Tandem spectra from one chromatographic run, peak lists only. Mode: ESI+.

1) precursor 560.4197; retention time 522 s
MZ=547.3173 | RelativeIntensity=123
MZ=499.3001 | RelativeIntensity=123
MZ=465.3377 | RelativeIntensity=172
MZ=408.2871 | RelativeIntensity=151
MZ=387.2515 | RelativeIntensity=154
MZ=355.1924 | RelativeIntensity=118
MZ=349.2476 | RelativeIntensity=118
MZ=293.9448 | RelativeIntensity=212
MZ=292.2256 | RelativeIntensity=126
MZ=291.2216 | RelativeIntensity=345
MZ=290.9019 | RelativeIntensity=123
MZ=290.1963 | RelativeIntensity=177
MZ=285.2818 | RelativeIntensity=118
MZ=255.2455 | RelativeIntensity=134
MZ=234.1783 | RelativeIntensity=133
MZ=233.1748 | RelativeIntensity=447
MZ=229.2010 | RelativeIntensity=179
MZ=217.0600 | RelativeIntensity=133
MZ=178.9986 | RelativeIntensity=177
MZ=176.1325 | RelativeIntensity=225
MZ=175.1304 | RelativeIntensity=561
MZ=173.1528 | RelativeIntensity=999
MZ=161.0958 | RelativeIntensity=134
MZ=117.0923 | RelativeIntensity=841
MZ=115.1088 | RelativeIntensity=568
MZ=102.0975 | RelativeIntensity=142
MZ=99.0841 | RelativeIntensity=119
MZ=87.0611 | RelativeIntensity=124

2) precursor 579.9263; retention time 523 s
MZ=571.9156 | RelativeIntensity=999
MZ=571.4105 | RelativeIntensity=295
MZ=569.4208 | RelativeIntensity=231
MZ=563.0603 | RelativeIntensity=228
MZ=527.4780 | RelativeIntensity=228
MZ=511.7926 | RelativeIntensity=352
MZ=510.3495 | RelativeIntensity=270
MZ=427.3348 | RelativeIntensity=267
MZ=407.3044 | RelativeIntensity=252
MZ=350.7343 | RelativeIntensity=263
MZ=347.2711 | RelativeIntensity=235
MZ=339.2537 | RelativeIntensity=306
MZ=338.1587 | RelativeIntensity=259
MZ=315.1748 | RelativeIntensity=224
MZ=301.7245 | RelativeIntensity=356
MZ=298.3467 | RelativeIntensity=242
MZ=272.1868 | RelativeIntensity=423
MZ=258.8027 | RelativeIntensity=224
MZ=255.1514 | RelativeIntensity=224
MZ=239.0643 | RelativeIntensity=345
MZ=231.1977 | RelativeIntensity=245
MZ=228.1163 | RelativeIntensity=601
MZ=214.1549 | RelativeIntensity=391
MZ=188.8859 | RelativeIntensity=224
MZ=173.1516 | RelativeIntensity=302
MZ=117.0873 | RelativeIntensity=288
MZ=101.0874 | RelativeIntensity=231
MZ=81.0309 | RelativeIntensity=242

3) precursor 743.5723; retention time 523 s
MZ=743.5748 | RelativeIntensity=156
MZ=632.9366 | RelativeIntensity=87
MZ=461.3708 | RelativeIntensity=60
MZ=436.3441 | RelativeIntensity=69
MZ=435.3462 | RelativeIntensity=103
MZ=377.2847 | RelativeIntensity=64
MZ=367.2495 | RelativeIntensity=71
MZ=355.1500 | RelativeIntensity=55
MZ=320.2618 | RelativeIntensity=94
MZ=319.2614 | RelativeIntensity=658
MZ=302.2577 | RelativeIntensity=67
MZ=262.2207 | RelativeIntensity=323
MZ=261.2226 | RelativeIntensity=999
MZ=261.1639 | RelativeIntensity=112
MZ=245.1886 | RelativeIntensity=55
MZ=233.1703 | RelativeIntensity=67
MZ=231.1894 | RelativeIntensity=68
MZ=229.1235 | RelativeIntensity=64
MZ=199.2032 | RelativeIntensity=64
MZ=193.1224 | RelativeIntensity=110
MZ=183.0194 | RelativeIntensity=58
MZ=177.1269 | RelativeIntensity=70
MZ=175.1110 | RelativeIntensity=77
MZ=163.1165 | RelativeIntensity=72
MZ=127.1448 | RelativeIntensity=91
MZ=118.0937 | RelativeIntensity=63
MZ=117.0902 | RelativeIntensity=151
MZ=85.1002 | RelativeIntensity=57

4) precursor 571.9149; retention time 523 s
MZ=569.4435 | RelativeIntensity=259
MZ=487.3185 | RelativeIntensity=361
MZ=466.1667 | RelativeIntensity=315
MZ=445.3175 | RelativeIntensity=390
MZ=430.2945 | RelativeIntensity=315
MZ=427.2999 | RelativeIntensity=322
MZ=405.7920 | RelativeIntensity=344
MZ=347.2737 | RelativeIntensity=811
MZ=313.1947 | RelativeIntensity=344
MZ=291.2228 | RelativeIntensity=262
MZ=289.2368 | RelativeIntensity=815
MZ=284.8075 | RelativeIntensity=347
MZ=272.1931 | RelativeIntensity=227
MZ=271.2604 | RelativeIntensity=294
MZ=243.1715 | RelativeIntensity=553
MZ=232.1589 | RelativeIntensity=230
MZ=231.1952 | RelativeIntensity=539
MZ=227.2290 | RelativeIntensity=290
MZ=216.1217 | RelativeIntensity=251
MZ=214.1526 | RelativeIntensity=609
MZ=175.1384 | RelativeIntensity=312
MZ=173.1524 | RelativeIntensity=999
MZ=137.1006 | RelativeIntensity=432
MZ=117.0913 | RelativeIntensity=283
MZ=116.1222 | RelativeIntensity=312
MZ=115.1199 | RelativeIntensity=609
MZ=82.9463 | RelativeIntensity=298
MZ=81.0272 | RelativeIntensity=924

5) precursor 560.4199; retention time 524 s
MZ=560.4221 | RelativeIntensity=502
MZ=544.0327 | RelativeIntensity=198
MZ=456.3338 | RelativeIntensity=286
MZ=426.2990 | RelativeIntensity=171
MZ=395.2320 | RelativeIntensity=274
MZ=349.2510 | RelativeIntensity=253
MZ=296.2983 | RelativeIntensity=219
MZ=291.2138 | RelativeIntensity=463
MZ=281.0966 | RelativeIntensity=186
MZ=234.1806 | RelativeIntensity=195
MZ=233.1706 | RelativeIntensity=390
MZ=233.1499 | RelativeIntensity=378
MZ=231.2062 | RelativeIntensity=305
MZ=229.0808 | RelativeIntensity=177
MZ=228.1257 | RelativeIntensity=353
MZ=225.1039 | RelativeIntensity=265
MZ=176.1354 | RelativeIntensity=222
MZ=175.1292 | RelativeIntensity=889
MZ=173.1492 | RelativeIntensity=999
MZ=159.1315 | RelativeIntensity=244
MZ=157.0984 | RelativeIntensity=265
MZ=145.1214 | RelativeIntensity=329
MZ=118.0952 | RelativeIntensity=466
MZ=117.0888 | RelativeIntensity=679
MZ=116.1107 | RelativeIntensity=195
MZ=115.1348 | RelativeIntensity=335
MZ=115.1079 | RelativeIntensity=637
MZ=99.0788 | RelativeIntensity=299

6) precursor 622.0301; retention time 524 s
MZ=622.0312 | RelativeIntensity=999
MZ=619.5152 | RelativeIntensity=139
MZ=619.4412 | RelativeIntensity=205
MZ=580.9569 | RelativeIntensity=71
MZ=561.3855 | RelativeIntensity=76
MZ=560.5289 | RelativeIntensity=56
MZ=558.0208 | RelativeIntensity=71
MZ=539.9935 | RelativeIntensity=65
MZ=531.2971 | RelativeIntensity=89
MZ=519.4119 | RelativeIntensity=87
MZ=513.9668 | RelativeIntensity=113
MZ=477.9905 | RelativeIntensity=83
MZ=466.1701 | RelativeIntensity=134
MZ=424.8536 | RelativeIntensity=83
MZ=411.7411 | RelativeIntensity=70
MZ=395.0512 | RelativeIntensity=74
MZ=393.9741 | RelativeIntensity=136
MZ=389.1509 | RelativeIntensity=71
MZ=348.7855 | RelativeIntensity=79
MZ=334.9369 | RelativeIntensity=83
MZ=307.9648 | RelativeIntensity=117
MZ=292.9163 | RelativeIntensity=119
MZ=288.9376 | RelativeIntensity=81
MZ=287.9389 | RelativeIntensity=91
MZ=212.0835 | RelativeIntensity=78
MZ=208.9021 | RelativeIntensity=71
MZ=207.9435 | RelativeIntensity=71
MZ=190.9697 | RelativeIntensity=100

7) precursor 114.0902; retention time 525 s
MZ=114.0900 | RelativeIntensity=999
MZ=95.0569 | RelativeIntensity=219

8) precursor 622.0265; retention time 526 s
MZ=622.0286 | RelativeIntensity=999
MZ=620.4495 | RelativeIntensity=65
MZ=619.6894 | RelativeIntensity=61
MZ=619.5253 | RelativeIntensity=106
MZ=604.5864 | RelativeIntensity=112
MZ=581.9661 | RelativeIntensity=81
MZ=580.9726 | RelativeIntensity=61
MZ=564.3629 | RelativeIntensity=61
MZ=491.1052 | RelativeIntensity=69
MZ=476.0008 | RelativeIntensity=122
MZ=444.6534 | RelativeIntensity=86
MZ=424.9815 | RelativeIntensity=77
MZ=414.9557 | RelativeIntensity=88
MZ=382.7902 | RelativeIntensity=68
MZ=330.8324 | RelativeIntensity=81
MZ=287.9547 | RelativeIntensity=67
MZ=283.2396 | RelativeIntensity=125
MZ=269.9472 | RelativeIntensity=78
MZ=251.9666 | RelativeIntensity=89
MZ=248.9866 | RelativeIntensity=96
MZ=246.9277 | RelativeIntensity=89
MZ=228.1146 | RelativeIntensity=152
MZ=224.0649 | RelativeIntensity=101
MZ=218.9096 | RelativeIntensity=98
MZ=207.1473 | RelativeIntensity=112
MZ=190.8958 | RelativeIntensity=128
MZ=167.0083 | RelativeIntensity=106
MZ=159.1375 | RelativeIntensity=92

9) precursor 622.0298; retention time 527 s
MZ=622.0242 | RelativeIntensity=999
MZ=619.5228 | RelativeIntensity=80
MZ=619.4484 | RelativeIntensity=109
MZ=616.4150 | RelativeIntensity=64
MZ=578.5975 | RelativeIntensity=70
MZ=539.9954 | RelativeIntensity=66
MZ=538.2944 | RelativeIntensity=60
MZ=516.8046 | RelativeIntensity=59
MZ=496.2353 | RelativeIntensity=64
MZ=478.0034 | RelativeIntensity=57
MZ=477.9232 | RelativeIntensity=57
MZ=393.9743 | RelativeIntensity=106
MZ=368.4337 | RelativeIntensity=75
MZ=360.3303 | RelativeIntensity=82
MZ=332.2500 | RelativeIntensity=68
MZ=311.9451 | RelativeIntensity=84
MZ=292.9354 | RelativeIntensity=65
MZ=288.0515 | RelativeIntensity=62
MZ=284.8102 | RelativeIntensity=56
MZ=282.2759 | RelativeIntensity=71
MZ=268.9840 | RelativeIntensity=90
MZ=245.9590 | RelativeIntensity=68
MZ=229.1241 | RelativeIntensity=76
MZ=228.1189 | RelativeIntensity=146
MZ=214.9683 | RelativeIntensity=62
MZ=188.9089 | RelativeIntensity=80
MZ=99.0785 | RelativeIntensity=91
MZ=99.0511 | RelativeIntensity=66

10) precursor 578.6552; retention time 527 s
MZ=578.6591 | RelativeIntensity=999
MZ=576.2835 | RelativeIntensity=65
MZ=575.2064 | RelativeIntensity=25
MZ=566.7857 | RelativeIntensity=100
MZ=564.0770 | RelativeIntensity=58
MZ=560.4003 | RelativeIntensity=118
MZ=539.4559 | RelativeIntensity=30
MZ=497.3857 | RelativeIntensity=93
MZ=489.4067 | RelativeIntensity=123
MZ=488.6927 | RelativeIntensity=145
MZ=383.1849 | RelativeIntensity=115
MZ=369.1150 | RelativeIntensity=76
MZ=357.7285 | RelativeIntensity=109
MZ=353.7537 | RelativeIntensity=174
MZ=352.4003 | RelativeIntensity=84
MZ=349.2294 | RelativeIntensity=112
MZ=326.3685 | RelativeIntensity=96
MZ=309.2783 | RelativeIntensity=110
MZ=304.8302 | RelativeIntensity=78
MZ=300.3123 | RelativeIntensity=37
MZ=293.1905 | RelativeIntensity=117
MZ=277.2004 | RelativeIntensity=98
MZ=270.9865 | RelativeIntensity=125
MZ=257.2410 | RelativeIntensity=140
MZ=240.9680 | RelativeIntensity=90
MZ=228.1169 | RelativeIntensity=205
MZ=190.8933 | RelativeIntensity=34
MZ=160.8779 | RelativeIntensity=148

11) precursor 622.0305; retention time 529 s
MZ=622.0317 | RelativeIntensity=999
MZ=619.3867 | RelativeIntensity=95
MZ=563.3184 | RelativeIntensity=73
MZ=560.5228 | RelativeIntensity=180
MZ=559.5267 | RelativeIntensity=91
MZ=547.3392 | RelativeIntensity=113
MZ=541.0237 | RelativeIntensity=114
MZ=540.0103 | RelativeIntensity=120
MZ=537.3571 | RelativeIntensity=70
MZ=507.8044 | RelativeIntensity=91
MZ=487.9267 | RelativeIntensity=73
MZ=476.0023 | RelativeIntensity=118
MZ=457.9849 | RelativeIntensity=83
MZ=448.2812 | RelativeIntensity=74
MZ=419.8598 | RelativeIntensity=117
MZ=375.8915 | RelativeIntensity=91
MZ=336.2852 | RelativeIntensity=75
MZ=310.3261 | RelativeIntensity=170
MZ=307.9650 | RelativeIntensity=104
MZ=289.9499 | RelativeIntensity=69
MZ=250.2520 | RelativeIntensity=80
MZ=227.9280 | RelativeIntensity=96
MZ=226.0973 | RelativeIntensity=110
MZ=225.9333 | RelativeIntensity=140
MZ=212.9065 | RelativeIntensity=104
MZ=190.9509 | RelativeIntensity=67
MZ=190.9044 | RelativeIntensity=127
MZ=173.1560 | RelativeIntensity=113

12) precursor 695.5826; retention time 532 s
MZ=695.5764 | RelativeIntensity=999
MZ=693.6720 | RelativeIntensity=53
MZ=692.9308 | RelativeIntensity=39
MZ=692.6585 | RelativeIntensity=30
MZ=692.4628 | RelativeIntensity=31
MZ=652.2501 | RelativeIntensity=44
MZ=635.0397 | RelativeIntensity=35
MZ=612.9015 | RelativeIntensity=36
MZ=612.4409 | RelativeIntensity=45
MZ=611.9211 | RelativeIntensity=56
MZ=611.4310 | RelativeIntensity=58
MZ=542.3671 | RelativeIntensity=37
MZ=527.3888 | RelativeIntensity=56
MZ=523.9374 | RelativeIntensity=38
MZ=439.3231 | RelativeIntensity=39
MZ=415.2508 | RelativeIntensity=60
MZ=390.2625 | RelativeIntensity=74
MZ=384.2827 | RelativeIntensity=29
MZ=327.2566 | RelativeIntensity=47
MZ=314.7569 | RelativeIntensity=31
MZ=308.9469 | RelativeIntensity=28
MZ=306.9053 | RelativeIntensity=41
MZ=295.0186 | RelativeIntensity=32
MZ=242.0590 | RelativeIntensity=31
MZ=229.1137 | RelativeIntensity=64
MZ=206.1393 | RelativeIntensity=42
MZ=189.9790 | RelativeIntensity=57
MZ=165.1156 | RelativeIntensity=32

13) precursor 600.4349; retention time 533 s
MZ=445.3092 | RelativeIntensity=149
MZ=430.2945 | RelativeIntensity=156
MZ=429.2745 | RelativeIntensity=158
MZ=387.2957 | RelativeIntensity=112
MZ=371.2416 | RelativeIntensity=340
MZ=348.2840 | RelativeIntensity=187
MZ=347.2782 | RelativeIntensity=106
MZ=311.2181 | RelativeIntensity=133
MZ=307.2426 | RelativeIntensity=90
MZ=294.1831 | RelativeIntensity=109
MZ=292.2274 | RelativeIntensity=114
MZ=279.1800 | RelativeIntensity=112
MZ=272.1902 | RelativeIntensity=125
MZ=251.1897 | RelativeIntensity=105
MZ=243.1727 | RelativeIntensity=204
MZ=233.1819 | RelativeIntensity=108
MZ=231.2120 | RelativeIntensity=151
MZ=231.1918 | RelativeIntensity=100
MZ=228.1173 | RelativeIntensity=237
MZ=214.1562 | RelativeIntensity=450
MZ=193.1406 | RelativeIntensity=94
MZ=176.1355 | RelativeIntensity=101
MZ=174.1575 | RelativeIntensity=190
MZ=173.1518 | RelativeIntensity=999
MZ=118.0917 | RelativeIntensity=162
MZ=117.0922 | RelativeIntensity=291
MZ=115.1108 | RelativeIntensity=489
MZ=82.0362 | RelativeIntensity=121

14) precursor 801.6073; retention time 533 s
MZ=801.6149 | RelativeIntensity=336
MZ=799.5349 | RelativeIntensity=163
MZ=742.8433 | RelativeIntensity=143
MZ=559.3764 | RelativeIntensity=118
MZ=493.3861 | RelativeIntensity=133
MZ=490.1310 | RelativeIntensity=119
MZ=462.4124 | RelativeIntensity=118
MZ=435.3477 | RelativeIntensity=118
MZ=407.3015 | RelativeIntensity=149
MZ=377.3022 | RelativeIntensity=559
MZ=369.2395 | RelativeIntensity=139
MZ=361.3218 | RelativeIntensity=133
MZ=330.2130 | RelativeIntensity=124
MZ=320.2838 | RelativeIntensity=183
MZ=319.2599 | RelativeIntensity=683
MZ=309.2052 | RelativeIntensity=260
MZ=296.8979 | RelativeIntensity=143
MZ=283.9703 | RelativeIntensity=143
MZ=272.6960 | RelativeIntensity=196
MZ=262.2215 | RelativeIntensity=480
MZ=261.2186 | RelativeIntensity=999
MZ=234.1768 | RelativeIntensity=155
MZ=233.1959 | RelativeIntensity=151
MZ=214.1535 | RelativeIntensity=230
MZ=193.1233 | RelativeIntensity=237
MZ=161.0166 | RelativeIntensity=121
MZ=127.1468 | RelativeIntensity=364
MZ=115.0733 | RelativeIntensity=264

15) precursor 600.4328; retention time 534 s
MZ=580.5467 | RelativeIntensity=95
MZ=545.4044 | RelativeIntensity=157
MZ=503.3760 | RelativeIntensity=90
MZ=414.1724 | RelativeIntensity=97
MZ=369.2582 | RelativeIntensity=91
MZ=311.2200 | RelativeIntensity=218
MZ=301.7252 | RelativeIntensity=132
MZ=289.2304 | RelativeIntensity=152
MZ=272.1932 | RelativeIntensity=138
MZ=255.1568 | RelativeIntensity=119
MZ=243.1747 | RelativeIntensity=229
MZ=243.1058 | RelativeIntensity=108
MZ=233.1709 | RelativeIntensity=113
MZ=231.1945 | RelativeIntensity=187
MZ=214.1546 | RelativeIntensity=166
MZ=206.1400 | RelativeIntensity=92
MZ=191.1581 | RelativeIntensity=85
MZ=185.1340 | RelativeIntensity=134
MZ=176.1360 | RelativeIntensity=140
MZ=175.1326 | RelativeIntensity=368
MZ=174.1640 | RelativeIntensity=89
MZ=173.1503 | RelativeIntensity=999
MZ=159.1367 | RelativeIntensity=92
MZ=124.0858 | RelativeIntensity=143
MZ=117.0898 | RelativeIntensity=165
MZ=115.1106 | RelativeIntensity=332
MZ=101.0923 | RelativeIntensity=87
MZ=81.0308 | RelativeIntensity=147

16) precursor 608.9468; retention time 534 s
MZ=601.4100 | RelativeIntensity=490
MZ=591.5969 | RelativeIntensity=579
MZ=590.5737 | RelativeIntensity=560
MZ=567.0856 | RelativeIntensity=420
MZ=557.5491 | RelativeIntensity=369
MZ=550.6173 | RelativeIntensity=859
MZ=523.8088 | RelativeIntensity=382
MZ=501.3251 | RelativeIntensity=528
MZ=421.9383 | RelativeIntensity=656
MZ=384.7384 | RelativeIntensity=420
MZ=337.1700 | RelativeIntensity=547
MZ=284.2600 | RelativeIntensity=713
MZ=280.1877 | RelativeIntensity=560
MZ=276.7794 | RelativeIntensity=414
MZ=250.2639 | RelativeIntensity=605
MZ=231.1883 | RelativeIntensity=376
MZ=213.9692 | RelativeIntensity=414
MZ=211.2029 | RelativeIntensity=414
MZ=186.1304 | RelativeIntensity=700
MZ=174.1524 | RelativeIntensity=414
MZ=173.1570 | RelativeIntensity=884
MZ=121.1019 | RelativeIntensity=643
MZ=117.0909 | RelativeIntensity=535
MZ=115.1141 | RelativeIntensity=999

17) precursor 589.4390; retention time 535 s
MZ=587.5461 | RelativeIntensity=188
MZ=558.3781 | RelativeIntensity=157
MZ=554.2469 | RelativeIntensity=186
MZ=411.9308 | RelativeIntensity=155
MZ=380.9779 | RelativeIntensity=191
MZ=366.2942 | RelativeIntensity=147
MZ=364.9776 | RelativeIntensity=186
MZ=361.7950 | RelativeIntensity=261
MZ=349.2510 | RelativeIntensity=168
MZ=291.2300 | RelativeIntensity=147
MZ=256.2318 | RelativeIntensity=173
MZ=233.1714 | RelativeIntensity=576
MZ=233.1420 | RelativeIntensity=145
MZ=222.9951 | RelativeIntensity=188
MZ=206.1313 | RelativeIntensity=137
MZ=190.9085 | RelativeIntensity=168
MZ=175.1317 | RelativeIntensity=999
MZ=174.1549 | RelativeIntensity=364
MZ=173.1547 | RelativeIntensity=594
MZ=164.1092 | RelativeIntensity=194
MZ=158.1140 | RelativeIntensity=212
MZ=117.0894 | RelativeIntensity=586
MZ=116.1129 | RelativeIntensity=230
MZ=115.1096 | RelativeIntensity=811
MZ=115.0728 | RelativeIntensity=460
MZ=111.0898 | RelativeIntensity=250
MZ=102.1006 | RelativeIntensity=261
MZ=101.0960 | RelativeIntensity=380

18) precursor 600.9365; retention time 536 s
MZ=496.3974 | RelativeIntensity=179
MZ=445.3133 | RelativeIntensity=185
MZ=433.2687 | RelativeIntensity=176
MZ=427.3234 | RelativeIntensity=245
MZ=397.2467 | RelativeIntensity=219
MZ=372.2403 | RelativeIntensity=248
MZ=369.2548 | RelativeIntensity=185
MZ=348.3065 | RelativeIntensity=225
MZ=339.2162 | RelativeIntensity=410
MZ=311.2151 | RelativeIntensity=234
MZ=296.9001 | RelativeIntensity=245
MZ=291.2150 | RelativeIntensity=309
MZ=281.0975 | RelativeIntensity=228
MZ=270.0486 | RelativeIntensity=179
MZ=269.1512 | RelativeIntensity=188
MZ=267.1967 | RelativeIntensity=237
MZ=233.1699 | RelativeIntensity=462
MZ=231.1934 | RelativeIntensity=300
MZ=228.1175 | RelativeIntensity=560
MZ=214.1542 | RelativeIntensity=404
MZ=214.0679 | RelativeIntensity=225
MZ=179.0021 | RelativeIntensity=185
MZ=173.1520 | RelativeIntensity=219
MZ=159.1371 | RelativeIntensity=219
MZ=124.0808 | RelativeIntensity=176
MZ=117.0882 | RelativeIntensity=600
MZ=115.1098 | RelativeIntensity=999
MZ=102.0999 | RelativeIntensity=277

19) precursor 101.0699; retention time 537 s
MZ=101.2064 | RelativeIntensity=38
MZ=101.1035 | RelativeIntensity=27
MZ=101.0684 | RelativeIntensity=999

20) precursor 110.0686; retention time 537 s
MZ=110.0693 | RelativeIntensity=999
MZ=109.0704 | RelativeIntensity=43

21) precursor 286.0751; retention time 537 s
MZ=284.2899 | RelativeIntensity=382
MZ=284.1243 | RelativeIntensity=284
MZ=264.8849 | RelativeIntensity=423
MZ=261.8923 | RelativeIntensity=826
MZ=251.9151 | RelativeIntensity=382
MZ=245.8800 | RelativeIntensity=317
MZ=243.8822 | RelativeIntensity=263
MZ=243.1344 | RelativeIntensity=185
MZ=242.8587 | RelativeIntensity=296
MZ=239.8793 | RelativeIntensity=428
MZ=233.8820 | RelativeIntensity=45
MZ=230.8454 | RelativeIntensity=58
MZ=228.1173 | RelativeIntensity=999
MZ=220.8763 | RelativeIntensity=189
MZ=217.8791 | RelativeIntensity=263

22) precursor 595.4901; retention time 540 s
MZ=595.4903 | RelativeIntensity=999
MZ=593.5839 | RelativeIntensity=67
MZ=592.6683 | RelativeIntensity=31
MZ=592.5391 | RelativeIntensity=94
MZ=590.5902 | RelativeIntensity=48
MZ=570.2924 | RelativeIntensity=84
MZ=553.4178 | RelativeIntensity=67
MZ=546.8904 | RelativeIntensity=45
MZ=479.3638 | RelativeIntensity=44
MZ=439.2522 | RelativeIntensity=43
MZ=433.3143 | RelativeIntensity=96
MZ=427.2021 | RelativeIntensity=69
MZ=380.2680 | RelativeIntensity=88
MZ=367.2695 | RelativeIntensity=88
MZ=355.0638 | RelativeIntensity=47
MZ=327.3166 | RelativeIntensity=75
MZ=316.2627 | RelativeIntensity=27
MZ=310.3158 | RelativeIntensity=97
MZ=303.8324 | RelativeIntensity=60
MZ=301.0546 | RelativeIntensity=52
MZ=300.0646 | RelativeIntensity=66
MZ=297.0801 | RelativeIntensity=94
MZ=281.2305 | RelativeIntensity=54
MZ=281.0379 | RelativeIntensity=47
MZ=273.1493 | RelativeIntensity=73
MZ=231.1788 | RelativeIntensity=76
MZ=228.1120 | RelativeIntensity=124
MZ=169.1909 | RelativeIntensity=91

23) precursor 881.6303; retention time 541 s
MZ=881.6314 | RelativeIntensity=999
MZ=879.6156 | RelativeIntensity=40
MZ=878.6696 | RelativeIntensity=28
MZ=877.0742 | RelativeIntensity=23
MZ=803.4990 | RelativeIntensity=37
MZ=800.0847 | RelativeIntensity=39
MZ=795.5534 | RelativeIntensity=33
MZ=672.4708 | RelativeIntensity=34
MZ=655.3463 | RelativeIntensity=23
MZ=653.9695 | RelativeIntensity=24
MZ=575.2770 | RelativeIntensity=33
MZ=553.3719 | RelativeIntensity=24
MZ=504.3178 | RelativeIntensity=30
MZ=483.3710 | RelativeIntensity=35
MZ=426.1926 | RelativeIntensity=27
MZ=356.0720 | RelativeIntensity=30
MZ=352.9817 | RelativeIntensity=24
MZ=313.1400 | RelativeIntensity=23
MZ=291.1557 | RelativeIntensity=22
MZ=284.2535 | RelativeIntensity=26
MZ=246.8344 | RelativeIntensity=29
MZ=228.1351 | RelativeIntensity=25
MZ=228.1138 | RelativeIntensity=27
MZ=173.1540 | RelativeIntensity=46
MZ=133.0895 | RelativeIntensity=29
MZ=118.0854 | RelativeIntensity=33
MZ=115.1143 | RelativeIntensity=23
MZ=86.0771 | RelativeIntensity=26

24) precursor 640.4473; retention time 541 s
MZ=640.4440 | RelativeIntensity=999
MZ=638.5137 | RelativeIntensity=26
MZ=638.4513 | RelativeIntensity=40
MZ=638.1706 | RelativeIntensity=29
MZ=637.9554 | RelativeIntensity=70
MZ=629.9666 | RelativeIntensity=25
MZ=621.4688 | RelativeIntensity=25
MZ=617.4334 | RelativeIntensity=28
MZ=611.4272 | RelativeIntensity=33
MZ=601.4800 | RelativeIntensity=26
MZ=485.3378 | RelativeIntensity=24
MZ=479.3631 | RelativeIntensity=30
MZ=429.2664 | RelativeIntensity=24
MZ=371.2413 | RelativeIntensity=28
MZ=355.2449 | RelativeIntensity=28
MZ=316.7939 | RelativeIntensity=29
MZ=310.2145 | RelativeIntensity=30
MZ=291.2544 | RelativeIntensity=26
MZ=291.2319 | RelativeIntensity=35
MZ=289.8898 | RelativeIntensity=26
MZ=272.6962 | RelativeIntensity=25
MZ=191.1206 | RelativeIntensity=26
MZ=174.0707 | RelativeIntensity=29
MZ=173.1475 | RelativeIntensity=27
MZ=124.0882 | RelativeIntensity=26
MZ=115.1134 | RelativeIntensity=44
MZ=101.0699 | RelativeIntensity=70
MZ=87.0637 | RelativeIntensity=29

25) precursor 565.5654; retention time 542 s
MZ=565.5699 | RelativeIntensity=999
MZ=563.6301 | RelativeIntensity=172
MZ=562.3940 | RelativeIntensity=172
MZ=548.9055 | RelativeIntensity=195
MZ=531.2447 | RelativeIntensity=186
MZ=504.1147 | RelativeIntensity=157
MZ=482.9688 | RelativeIntensity=186
MZ=440.2183 | RelativeIntensity=203
MZ=396.3101 | RelativeIntensity=183
MZ=393.1140 | RelativeIntensity=218
MZ=356.9630 | RelativeIntensity=186
MZ=328.3111 | RelativeIntensity=160
MZ=327.3351 | RelativeIntensity=235
MZ=311.3294 | RelativeIntensity=186
MZ=310.3067 | RelativeIntensity=438
MZ=309.3091 | RelativeIntensity=304
MZ=299.2973 | RelativeIntensity=638
MZ=282.3236 | RelativeIntensity=235
MZ=282.2717 | RelativeIntensity=595
MZ=280.9673 | RelativeIntensity=166
MZ=277.2446 | RelativeIntensity=163
MZ=242.2863 | RelativeIntensity=209
MZ=232.8741 | RelativeIntensity=157
MZ=228.1493 | RelativeIntensity=335
MZ=228.1170 | RelativeIntensity=215
MZ=208.8662 | RelativeIntensity=295
MZ=107.9655 | RelativeIntensity=260
MZ=97.0977 | RelativeIntensity=215

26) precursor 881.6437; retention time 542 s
MZ=881.6322 | RelativeIntensity=999
MZ=879.6623 | RelativeIntensity=46
MZ=879.6222 | RelativeIntensity=29
MZ=878.6371 | RelativeIntensity=18
MZ=877.6766 | RelativeIntensity=57
MZ=809.5283 | RelativeIntensity=23
MZ=796.5347 | RelativeIntensity=21
MZ=795.5112 | RelativeIntensity=20
MZ=710.2298 | RelativeIntensity=18
MZ=681.1351 | RelativeIntensity=19
MZ=465.3754 | RelativeIntensity=27
MZ=448.3075 | RelativeIntensity=22
MZ=447.2787 | RelativeIntensity=21
MZ=435.2357 | RelativeIntensity=24
MZ=431.0770 | RelativeIntensity=20
MZ=427.3118 | RelativeIntensity=22
MZ=407.3201 | RelativeIntensity=23
MZ=355.0706 | RelativeIntensity=23
MZ=331.2009 | RelativeIntensity=23
MZ=291.1844 | RelativeIntensity=18
MZ=231.1933 | RelativeIntensity=39
MZ=225.0417 | RelativeIntensity=21
MZ=187.1400 | RelativeIntensity=19
MZ=173.1507 | RelativeIntensity=171
MZ=169.1915 | RelativeIntensity=22
MZ=129.0940 | RelativeIntensity=18
MZ=117.0866 | RelativeIntensity=37
MZ=115.1111 | RelativeIntensity=79

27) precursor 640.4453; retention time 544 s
MZ=640.4440 | RelativeIntensity=999
MZ=638.5750 | RelativeIntensity=13
MZ=638.4947 | RelativeIntensity=23
MZ=638.4445 | RelativeIntensity=32
MZ=637.9640 | RelativeIntensity=85
MZ=629.9401 | RelativeIntensity=31
MZ=485.3542 | RelativeIntensity=18
MZ=467.2493 | RelativeIntensity=17
MZ=447.2837 | RelativeIntensity=14
MZ=371.2332 | RelativeIntensity=21
MZ=366.3058 | RelativeIntensity=13
MZ=360.2683 | RelativeIntensity=15
MZ=348.2774 | RelativeIntensity=15
MZ=347.3420 | RelativeIntensity=17
MZ=331.2040 | RelativeIntensity=13
MZ=303.8444 | RelativeIntensity=14
MZ=301.6961 | RelativeIntensity=15
MZ=294.2101 | RelativeIntensity=16
MZ=283.2655 | RelativeIntensity=21
MZ=255.1483 | RelativeIntensity=12
MZ=249.0710 | RelativeIntensity=16
MZ=243.1775 | RelativeIntensity=15
MZ=228.1226 | RelativeIntensity=13
MZ=173.1513 | RelativeIntensity=92
MZ=159.1327 | RelativeIntensity=14
MZ=118.0953 | RelativeIntensity=13
MZ=115.1091 | RelativeIntensity=32
MZ=81.0244 | RelativeIntensity=14

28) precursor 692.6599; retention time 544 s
MZ=692.6575 | RelativeIntensity=999
MZ=689.5145 | RelativeIntensity=132
MZ=689.3553 | RelativeIntensity=83
MZ=674.6536 | RelativeIntensity=143
MZ=673.6344 | RelativeIntensity=70
MZ=592.3908 | RelativeIntensity=60
MZ=565.3099 | RelativeIntensity=45
MZ=549.4489 | RelativeIntensity=72
MZ=455.4230 | RelativeIntensity=254
MZ=454.4222 | RelativeIntensity=298
MZ=441.8333 | RelativeIntensity=134
MZ=430.1558 | RelativeIntensity=145
MZ=400.3210 | RelativeIntensity=96
MZ=352.2526 | RelativeIntensity=138
MZ=315.2256 | RelativeIntensity=92
MZ=298.2680 | RelativeIntensity=522
MZ=288.0307 | RelativeIntensity=98
MZ=281.0446 | RelativeIntensity=117
MZ=280.2647 | RelativeIntensity=630
MZ=278.7998 | RelativeIntensity=104
MZ=269.2421 | RelativeIntensity=136
MZ=262.9271 | RelativeIntensity=177
MZ=258.0283 | RelativeIntensity=138
MZ=239.8000 | RelativeIntensity=119
MZ=238.2399 | RelativeIntensity=126
MZ=228.1152 | RelativeIntensity=100
MZ=180.8744 | RelativeIntensity=205
MZ=105.0722 | RelativeIntensity=151

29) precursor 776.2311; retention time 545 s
MZ=776.2369 | RelativeIntensity=264
MZ=742.2103 | RelativeIntensity=84
MZ=503.1128 | RelativeIntensity=205
MZ=447.1194 | RelativeIntensity=91
MZ=446.1183 | RelativeIntensity=153
MZ=445.1191 | RelativeIntensity=388
MZ=430.0953 | RelativeIntensity=138
MZ=429.0914 | RelativeIntensity=197
MZ=389.1139 | RelativeIntensity=105
MZ=373.0959 | RelativeIntensity=203
MZ=372.1045 | RelativeIntensity=146
MZ=371.0987 | RelativeIntensity=999
MZ=359.0244 | RelativeIntensity=209
MZ=357.0760 | RelativeIntensity=173
MZ=356.0750 | RelativeIntensity=111
MZ=355.0699 | RelativeIntensity=575
MZ=341.0133 | RelativeIntensity=140
MZ=300.0623 | RelativeIntensity=120
MZ=299.0599 | RelativeIntensity=296
MZ=285.0071 | RelativeIntensity=162
MZ=283.0247 | RelativeIntensity=114
MZ=282.0511 | RelativeIntensity=173
MZ=281.0528 | RelativeIntensity=179
MZ=266.9995 | RelativeIntensity=167
MZ=224.0622 | RelativeIntensity=112
MZ=223.0623 | RelativeIntensity=217
MZ=207.0301 | RelativeIntensity=100
MZ=149.0443 | RelativeIntensity=87

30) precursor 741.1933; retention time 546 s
MZ=506.1099 | RelativeIntensity=106
MZ=505.1025 | RelativeIntensity=155
MZ=504.1080 | RelativeIntensity=356
MZ=503.1062 | RelativeIntensity=742
MZ=431.0877 | RelativeIntensity=140
MZ=430.0868 | RelativeIntensity=295
MZ=429.0887 | RelativeIntensity=199
MZ=416.0318 | RelativeIntensity=226
MZ=415.0344 | RelativeIntensity=234
MZ=359.0249 | RelativeIntensity=195
MZ=356.0755 | RelativeIntensity=136
MZ=355.0682 | RelativeIntensity=189
MZ=344.9714 | RelativeIntensity=87
MZ=342.0174 | RelativeIntensity=184
MZ=341.0222 | RelativeIntensity=107
MZ=322.0842 | RelativeIntensity=89
MZ=301.0619 | RelativeIntensity=220
MZ=300.0587 | RelativeIntensity=276
MZ=299.0576 | RelativeIntensity=999
MZ=295.1177 | RelativeIntensity=110
MZ=285.0167 | RelativeIntensity=134
MZ=281.0487 | RelativeIntensity=320
MZ=265.0194 | RelativeIntensity=80
MZ=239.1516 | RelativeIntensity=95
MZ=239.0917 | RelativeIntensity=159
MZ=228.1180 | RelativeIntensity=87
MZ=225.0417 | RelativeIntensity=241
MZ=147.0629 | RelativeIntensity=116

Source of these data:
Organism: Homo sapiens
MS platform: maXis
Preparation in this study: Skin swab extracts analysed by LC-MS/MS on a maXis qTOF instrument.
Material: skin swab extract
Title: skin swabs
Tags: skin swabs, lesions
